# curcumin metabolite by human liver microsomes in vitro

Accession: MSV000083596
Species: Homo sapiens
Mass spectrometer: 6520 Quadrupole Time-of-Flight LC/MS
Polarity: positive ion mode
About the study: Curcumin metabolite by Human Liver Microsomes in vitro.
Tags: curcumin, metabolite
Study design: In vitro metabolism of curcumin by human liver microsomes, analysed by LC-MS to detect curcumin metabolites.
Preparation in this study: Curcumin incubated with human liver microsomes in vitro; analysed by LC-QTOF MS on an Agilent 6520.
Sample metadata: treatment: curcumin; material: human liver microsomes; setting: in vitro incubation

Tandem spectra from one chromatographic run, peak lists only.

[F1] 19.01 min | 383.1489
59.0505 768
61.0262 670
84.9578 752
90.9778 512
99.0573 390
100.0911 512
105.0731 532
123.0751 688
123.0990 413
133.0562 430
138.1326 430
140.0748 911
147.0742 518
153.9771 324
163.1356 511
166.9980 284
179.0658 298
181.1608 472
218.0825 297
232.8352 284
235.2011 526
237.0889 343
251.8410 411
254.8704 331
256.8750 529
261.1364 327
267.1119 372
267.2063 318
280.1832 321
281.1607 365
283.1459 648
322.8777 365
324.3198 470
327.1382 999
342.1266 306
375.2544 550

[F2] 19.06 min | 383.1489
62.9787 542
80.0512 540
81.0688 573
83.0853 806
96.9584 430
97.0825 438
99.0442 653
105.0689 532
109.0635 654
110.0661 428
123.0793 999
124.9933 450
127.1032 479
152.0068 442
158.9117 605
158.9674 542
181.0463 917
181.0762 929
195.0584 655
206.9715 929
220.1314 578
251.0954 770
254.8663 980
255.1217 486
265.0970 432
269.1147 846
278.0373 479
279.2455 511
281.1181 954
283.3560 482
288.9191 876
294.9323 705
314.7938 492
323.1399 437
327.1375 735
328.1381 623

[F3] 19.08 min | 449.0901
57.0677 772
83.0430 467
87.0425 748
95.0905 829
109.1035 606
112.9975 498
185.1201 626
191.0612 913
247.1286 563
249.1851 829
249.9771 561
263.2206 840
264.2680 574
267.1628 603
273.8231 592
275.7931 466
283.2387 509
303.1220 613
304.9228 673
314.1564 518
317.2762 465
326.8764 653
327.2217 591
328.2177 568
330.8269 581
341.3014 487
341.7303 548
351.3384 535
358.1825 638
361.8496 574
366.1075 743
367.7011 454
390.8135 505
407.3235 999
408.1246 901
432.2310 729

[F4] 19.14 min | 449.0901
70.0243 283
109.0985 394
133.0894 999
135.0769 298
136.9311 519
149.0814 372
155.0846 494
177.1046 539
194.9776 255
206.1210 418
206.1541 254
214.9155 597
243.2136 327
245.1322 382
245.8237 629
247.2012 327
262.1159 656
276.8464 614
276.8725 434
277.1504 268
283.2571 369
293.0614 471
295.1834 781
309.2059 260
310.8900 271
315.8151 365
333.1277 453
348.9694 593
361.1893 267
366.7335 431
367.0945 275
388.7708 304
389.1991 691
391.3383 283
401.8629 376
403.1489 318

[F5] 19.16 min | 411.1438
86.0944 187
97.0288 213
108.0894 140
125.0109 185
128.0558 119
163.0077 119
175.1202 102
187.0511 99
200.0971 150
218.1931 168
220.0301 208
232.0688 195
239.0862 120
255.1044 140
263.1403 125
265.1068 175
267.1096 100
287.2304 101
298.9374 111
300.8022 238
307.1251 126
311.1516 255
311.8922 125
312.9202 105
324.1306 128
324.1628 101
343.1919 999
344.1950 488
345.1919 141
346.9478 98
349.7161 200
349.9685 101
351.1421 167
351.8774 166
371.1664 498
397.1621 114

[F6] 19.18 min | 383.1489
59.0485 402
71.0851 565
82.0717 559
111.9911 411
113.0631 430
121.0584 999
121.0933 473
123.0789 749
123.1148 715
131.0720 478
135.1090 386
139.0685 420
141.0547 465
153.0881 545
169.1556 385
169.9916 614
175.1450 766
185.0837 374
211.1014 415
212.0458 416
215.1334 602
237.0145 407
237.0775 639
239.0807 902
239.1194 640
243.1609 408
284.8283 573
289.0727 584
321.1216 388
325.0666 361
325.3152 597
337.1892 456
338.0567 420
342.2418 496
365.1240 378
366.1242 452

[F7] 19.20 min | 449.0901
76.0770 703
85.1001 315
86.0646 240
89.0135 289
91.0500 500
98.1106 256
98.9988 251
121.0611 409
177.1429 334
184.0704 440
202.0771 999
223.8783 241
235.1301 298
251.1349 248
260.0141 305
274.9255 235
286.1533 234
306.1164 497
318.7898 552
328.1338 251
328.8843 288
333.9365 274
334.9442 338
347.1970 271
352.8996 233
367.8032 272
374.8701 298
377.0899 297
377.1896 238
389.1170 394
392.3103 274
413.7288 298
413.8400 357
419.2223 338
431.3495 251
433.0114 384

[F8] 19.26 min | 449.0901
75.0410 277
99.0429 999
99.0647 744
123.0410 238
137.0547 691
143.0813 383
147.0262 337
165.1017 249
179.0670 450
179.1065 550
184.0778 335
203.0874 298
210.0788 291
211.1460 594
251.1337 296
284.1771 259
287.1626 320
315.8661 291
325.8864 302
327.2150 348
333.2335 281
352.7670 273
363.0674 482
364.2175 311
370.8104 557
377.0575 245
388.3700 250
389.1178 240
392.2189 297
403.2391 291
404.0073 309
408.1339 361
412.0775 484
430.1495 343
431.2753 363
431.8388 420

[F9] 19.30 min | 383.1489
60.0495 299
71.0871 999
83.0802 425
95.0782 576
97.0994 610
99.0815 393
109.0981 381
113.0914 421
124.0464 271
137.0550 295
139.0334 454
147.0839 326
157.0974 567
163.0778 288
163.1450 327
172.9915 372
174.0954 404
177.1224 391
179.0959 336
183.0984 291
185.1274 348
193.1576 303
203.9693 586
211.0814 371
225.0660 356
239.1130 379
251.8749 746
255.1038 415
263.0818 378
268.9609 343
293.1639 480
304.3536 275
311.1500 493
324.3233 376
327.1396 569
337.1358 346

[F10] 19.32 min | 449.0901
86.0952 523
89.0523 426
99.0422 439
99.1171 999
107.0834 545
123.0360 569
123.1124 545
137.0923 427
148.0222 866
166.1271 413
184.0680 564
215.0650 771
231.9767 571
238.9898 561
239.0138 412
256.9966 456
283.1107 429
284.9912 419
291.1599 791
310.1584 552
327.0652 752
333.2834 649
340.2479 587
351.1440 883
353.1674 489
358.1661 451
360.3079 754
361.8860 734
375.2985 467
377.1901 440
386.7919 657
391.1123 585
391.9625 534
403.2556 412
419.8769 505
431.0885 449

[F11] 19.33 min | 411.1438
71.0842 110
80.9491 109
81.0656 70
85.1018 89
86.0951 272
103.0241 70
108.0115 70
121.0670 135
130.1507 89
145.1253 70
169.0916 116
179.1358 119
184.0665 69
185.0595 74
191.1734 144
207.0932 82
209.0697 114
210.8513 119
219.1252 104
242.1703 83
255.1984 78
269.0293 72
291.0531 70
291.1375 118
293.1872 92
295.1953 92
305.1383 96
308.9008 89
312.8895 67
324.0049 97
326.0782 82
343.1920 999
344.1973 171
369.3480 80
372.1467 68
375.1177 126

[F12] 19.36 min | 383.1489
57.0738 507
59.0570 720
91.0474 349
99.0778 677
109.1011 337
111.0815 408
121.0823 606
135.0478 761
137.0656 432
141.0908 833
150.1364 480
163.1007 331
167.0969 999
170.0101 330
176.0955 468
182.9554 332
183.8777 369
192.0683 398
199.1453 461
211.0511 369
215.1322 414
218.0849 357
222.8497 500
225.0646 478
236.8495 444
237.0701 591
238.8516 347
255.0984 396
256.1015 570
267.1225 625
278.9749 545
287.1859 531
325.1337 331
331.2201 350
347.1622 368
366.2482 662

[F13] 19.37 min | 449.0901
81.0670 883
85.0642 695
86.0957 612
99.0378 685
115.0800 748
119.0911 453
125.9352 429
133.0828 617
192.0623 653
194.9553 456
222.1568 445
235.1274 566
235.2400 718
239.0766 602
245.8001 519
251.1124 413
253.0891 436
262.8779 452
271.0249 592
276.9955 705
277.2137 929
278.8167 787
294.8442 555
296.8027 999
319.1813 598
344.0255 502
344.8911 431
348.8841 527
354.8025 615
355.1582 595
365.2126 491
366.1424 565
378.1930 524
403.2831 475
407.1957 977
447.2864 464

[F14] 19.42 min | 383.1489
67.0524 355
80.0521 477
83.0522 526
95.0876 414
97.0665 440
107.0725 849
109.1096 504
111.0349 413
111.1281 345
123.0377 448
123.0806 814
123.1193 385
124.1131 420
126.0504 534
127.1111 317
145.0923 384
165.0922 319
195.1019 556
210.1095 462
211.1392 604
224.1145 347
233.0625 434
236.9866 507
247.2029 318
251.1241 397
255.1127 999
264.1618 513
264.8792 445
269.1316 373
277.8827 431
296.1478 339
301.1369 523
310.0709 335
311.0411 562
325.1951 317
325.7836 392

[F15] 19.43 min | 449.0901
83.0470 952
133.0748 659
149.1365 376
179.0666 886
179.1070 677
184.0663 873
188.8845 378
249.0919 365
249.1691 718
250.1767 596
250.9563 757
251.1129 598
253.1368 468
261.2114 580
267.0117 375
269.1363 466
280.8945 383
303.8136 405
306.0269 518
308.1367 698
321.1951 684
333.9801 387
341.9924 448
345.1147 466
353.1167 366
353.8525 686
367.8021 999
385.3030 637
389.9756 398
391.1076 391
391.1937 486
401.0977 521
407.1345 932
415.2146 373
430.0956 680
431.2265 384

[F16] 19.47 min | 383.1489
111.0767 675
113.0601 699
117.0796 516
123.0405 524
123.1107 578
137.0613 470
141.9669 559
152.9842 632
154.9998 583
165.1273 586
168.0518 603
175.1064 574
184.1134 924
206.0910 899
207.1359 817
211.0868 621
223.0864 999
224.9026 708
235.1978 988
236.9781 873
239.1277 963
240.1371 738
242.9570 447
254.0995 816
263.1797 466
286.1643 844
286.2151 543
309.1296 611
319.9407 514
323.1041 570
324.3198 741
327.1468 555
331.1175 556
347.2157 508
366.1949 640
366.8805 646

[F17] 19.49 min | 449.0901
70.0658 876
71.0866 695
81.9522 425
93.0723 803
111.0786 448
123.0317 762
127.1457 881
129.0249 498
163.1589 471
167.0680 438
173.0797 797
174.1233 732
177.1064 999
182.9418 825
190.1237 461
205.1845 664
208.0510 501
244.9894 519
251.1292 892
265.1481 452
280.9303 950
284.8291 512
288.0615 425
297.0386 504
308.7933 435
317.2384 577
347.1072 472
367.1577 509
367.8775 513
371.9312 504
373.2764 463
377.1790 749
383.2674 613
385.1475 480
412.3547 652
436.1377 844

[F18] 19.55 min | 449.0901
89.0595 510
98.9839 629
121.0860 365
123.1113 353
136.0450 635
139.0809 316
155.0459 553
165.0929 332
169.0203 473
191.1771 318
208.0781 481
228.9418 310
249.1051 336
258.0694 394
291.1421 310
296.1930 332
309.1683 999
317.2350 319
318.8650 387
320.8371 716
322.0608 403
330.8404 476
341.3018 655
349.1141 370
351.1388 802
354.2111 352
355.3915 386
371.8342 414
375.1634 345
384.2741 338
391.4653 534
397.2274 369
404.8595 378
414.2367 494
415.3354 656
430.3575 332

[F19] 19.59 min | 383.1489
59.0591 533
69.0697 744
72.0745 673
89.0593 496
95.0832 999
109.0962 455
117.0845 775
119.0834 878
130.1587 588
136.1130 520
177.0843 764
179.1441 456
181.0773 707
191.1335 740
192.1857 426
195.0585 524
197.0044 553
206.1213 936
213.1640 612
219.8792 497
223.1497 709
227.0612 552
228.1998 423
230.8858 601
248.2295 559
249.8585 766
251.1174 587
253.1413 450
255.1352 499
256.1127 581
259.1137 638
293.1307 849
301.1727 498
307.2147 485
365.1235 691
367.3267 514

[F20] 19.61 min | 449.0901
57.0306 591
73.0696 669
84.9589 507
99.0756 616
110.1044 608
112.1131 463
119.0915 467
149.0960 681
235.1034 429
245.9132 401
249.1100 798
261.1324 440
280.0862 502
286.9971 423
289.1824 419
293.2149 428
323.1631 398
334.1208 439
335.1518 473
336.2205 571
337.0165 378
339.2212 364
341.3109 453
350.9496 964
357.7417 410
363.1449 466
366.7959 559
366.8508 373
369.2101 549
371.1221 444
375.2266 583
389.2058 999
389.3392 478
395.3084 598
407.3146 469
415.1527 368

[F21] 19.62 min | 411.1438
71.0821 72
74.0555 166
83.0051 75
86.0960 242
115.1263 104
129.0950 62
155.0336 96
175.1040 122
175.1389 70
181.0289 104
193.0883 74
194.0764 103
197.1422 77
227.8352 66
234.9425 70
257.1520 64
279.2006 65
291.1183 66
295.1998 93
301.2041 92
309.1443 100
310.1768 115
311.1530 120
320.0528 75
321.1053 76
343.1897 999
344.1864 183
347.1833 83
359.4192 72
362.9355 64
364.1153 112
364.9588 62
371.1608 182
371.7418 83
393.1127 70
393.1766 60

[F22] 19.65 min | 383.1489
59.0580 354
81.0727 346
123.0433 321
123.1124 366
130.1555 904
135.0521 640
149.1285 353
169.0841 716
169.1122 453
181.0539 545
188.1219 436
193.0052 427
195.0945 407
198.9441 397
199.1459 546
199.8514 372
201.1194 509
221.8858 999
229.9294 615
235.1993 450
240.0735 427
254.8580 333
255.1192 601
259.1691 325
261.8488 612
281.1322 519
289.0678 360
291.1495 336
293.1218 419
295.8622 434
301.1967 328
307.1591 745
319.1833 558
325.1577 333
364.3341 343
365.3283 676

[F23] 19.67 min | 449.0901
86.0960 734
86.1169 348
97.0219 832
109.0713 547
121.0924 487
137.0918 458
156.1905 676
184.0705 386
202.0889 418
207.1335 517
211.1345 447
225.9766 383
237.1354 459
257.0699 999
263.0719 529
275.8550 397
304.8990 375
307.0077 376
312.9266 458
314.1406 428
315.8853 520
322.1347 436
323.2364 476
324.0262 384
345.2654 353
347.7616 420
351.1178 366
361.8407 421
372.8048 488
373.8504 539
389.2791 589
391.1319 366
391.1932 494
404.1459 466
407.2351 538
429.9652 427

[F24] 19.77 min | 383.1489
58.9289 724
59.0466 999
81.0732 410
97.0641 558
100.0776 316
101.0905 343
102.0952 454
123.0813 367
123.1117 379
125.1330 369
131.0811 490
134.0314 403
143.1112 419
163.1474 359
165.0473 778
185.0249 732
197.1072 463
211.9117 344
215.1733 395
243.9341 379
251.8404 310
262.8584 433
267.0592 418
267.1147 611
285.0824 369
286.8711 543
290.8789 455
295.1487 397
296.1261 413
318.1642 503
323.1544 543
324.8114 330
327.1424 421
331.1969 539
347.0836 374
379.0034 313

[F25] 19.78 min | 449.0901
89.0382 505
89.0557 403
101.0609 437
113.0623 602
115.9611 401
132.9799 935
167.0772 486
183.1403 385
184.0623 615
194.9660 542
210.0217 999
220.9379 494
237.9909 449
244.1134 505
277.0538 444
277.1014 423
297.1063 434
297.8509 541
317.1843 390
319.2417 417
329.1006 531
331.1098 671
331.2310 688
331.8007 726
343.0666 406
351.1190 706
358.8051 432
365.1402 583
371.2956 358
371.9049 857
373.2477 438
388.8322 491
395.0918 503
409.1970 464
418.6946 486
432.1866 944

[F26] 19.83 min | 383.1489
70.0425 436
74.0991 522
81.0734 999
111.0747 393
111.1143 547
111.1305 424
117.0681 512
139.0792 371
139.1575 330
140.0614 563
156.0234 495
163.0254 344
164.0268 420
177.1551 450
183.1137 376
184.9399 386
189.1686 418
201.1618 538
211.0941 691
220.8708 464
232.1903 354
236.0589 348
245.9216 385
250.0516 626
252.9820 338
254.8231 450
257.1108 337
263.0830 652
268.9166 369
275.8442 463
281.1188 364
282.9154 700
289.8388 332
290.1410 382
324.1484 508
328.8753 420

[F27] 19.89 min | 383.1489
57.0664 420
59.0489 778
81.0657 561
89.0571 671
94.0694 999
111.1156 523
117.0903 440
121.1095 422
130.1540 664
133.0995 784
135.1123 898
177.0589 877
179.0916 426
181.0541 661
181.0922 545
193.1141 505
195.0303 588
197.0822 408
202.1647 646
207.0619 754
212.1423 490
222.9995 393
224.1480 472
237.1055 405
237.9719 929
239.1386 772
250.9084 422
255.2161 421
267.1082 855
282.8221 786
294.3134 906
311.2519 635
326.1819 409
343.1776 481
347.2911 478
355.1384 421

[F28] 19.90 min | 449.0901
69.0402 291
85.0272 374
89.0568 607
111.0471 362
121.1062 498
126.1346 357
131.0698 807
136.9131 435
138.0885 420
142.9997 564
157.8911 308
174.9918 299
184.0874 355
193.9321 377
211.1417 301
216.9776 999
225.9387 374
249.1095 296
253.9052 485
258.0242 306
261.2232 288
263.1089 333
283.1090 342
311.1472 335
321.0329 583
331.8516 450
342.8564 375
346.9936 591
349.1341 288
384.8884 345
391.1338 415
394.1110 291
408.1435 280
430.2669 508
433.2401 290
441.2711 305

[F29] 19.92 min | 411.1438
86.0968 84
97.0659 82
109.0965 85
118.9708 114
125.0865 199
147.1076 108
164.0360 166
164.0606 63
166.0527 206
183.0601 66
197.1409 230
201.0805 64
218.9067 79
228.9161 63
231.0868 100
232.9980 59
249.1032 70
251.0847 61
262.1411 83
279.1525 71
279.8411 71
280.8963 65
283.2478 171
301.8416 70
311.0909 74
312.2699 80
323.2003 96
325.2559 69
328.0524 91
343.1919 999
343.8447 60
344.1964 237
353.2117 59
360.9702 92
366.1974 94
366.9810 80

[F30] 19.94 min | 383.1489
55.0555 457
60.0753 485
89.0563 326
94.0306 589
95.0800 690
97.0980 710
99.0752 444
109.0290 359
109.0903 769
111.0426 843
123.0378 349
126.0965 661
130.1576 440
179.0664 373
179.0918 359
180.1753 496
183.1192 430
195.0694 440
195.8248 519
197.0674 358
219.1074 393
223.1111 455
237.0628 772
237.1013 386
240.0148 421
240.1779 378
246.8927 334
249.0773 419
252.8171 421
265.0632 999
274.8091 386
279.0708 750
306.9452 345
319.0224 327
322.9421 464
327.1469 689
